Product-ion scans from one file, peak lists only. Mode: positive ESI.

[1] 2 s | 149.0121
51.9979 1
54.0803 1
56.9656 4
62.9826 1
65.0393 6
84.9604 100
91.0548 2
93.0341 3
93.0705 3
102.9707 13
103.0548 2
105.0342 3
105.0704 4
105.9634 6
107.0861 3
108.9969 2
111.0445 2
120.9811 7
121.0288 28
121.1015 4
122.0196 2
131.0494 7

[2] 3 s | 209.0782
50.9773 3
57.0707 3
67.0549 5
75.0497 3
93.0705 5
93.9530 3
95.0860 4
97.0654 4
98.9667 3
107.0860 7
109.1016 4
122.9069 4
123.0811 3
135.0809 6
135.1169 3
149.0966 4
167.1071 4
174.2010 3
180.1748 4
191.0681 7
209.0787 100

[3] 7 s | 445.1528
56.9656 4
84.9604 47
98.9759 4
102.9708 6
123.0419 3
163.0067 3
181.0173 25
197.0785 2
199.0280 38
217.0385 8
223.0642 2
225.0436 3
263.0948 3
329.1062 4
354.1137 2
369.1361 7
387.1474 22
399.1477 2
403.1429 4
405.1587 93
409.1827 3
415.1427 5
417.1594 2
421.1533 3
423.1693 100
428.1747 2
433.1538 76
445.1534 12

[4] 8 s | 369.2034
84.9604 4
112.9799 3
123.0418 8
154.1344 3
181.0844 4
183.0629 3
183.8529 4
197.0789 4
209.0787 21
249.7825 4
298.9398 3
318.8247 4
369.2042 100

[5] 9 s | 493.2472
84.9443 4
108.9785 4
116.0267 4
197.0789 7
312.0010 5
322.2187 5
429.2301 12
447.2418 54
465.2524 100
479.1368 5
483.2613 12

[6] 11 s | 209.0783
57.0707 3
59.9353 4
83.0864 4
95.0862 6
123.1174 4
135.0806 5
135.1171 5
149.0962 7
163.1117 6
178.0648 4
191.0681 8
209.0787 100

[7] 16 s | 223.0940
56.9656 7
84.9604 12
93.0707 8
145.1015 13
165.0889 12
170.0777 8
188.1019 7
223.0944 100

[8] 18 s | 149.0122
52.9854 1
56.9656 4
65.0393 4
78.9822 1
84.9604 100
93.0342 3
93.0704 1
102.9708 14
103.0548 2
105.9634 6
107.0859 3
120.9812 4
121.0288 24
121.0400 4
121.0653 2
121.1014 3
123.9457 2
131.0493 3
147.0816 1

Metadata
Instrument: Q Exactive
Preparation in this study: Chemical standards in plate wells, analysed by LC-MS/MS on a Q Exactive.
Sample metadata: material: chemical standards (plate 2); run type: standard; method: Q Exactive, re-run after instrument repair
Title: MSMS-Chooser - GNPS00002 CORRECT
Repository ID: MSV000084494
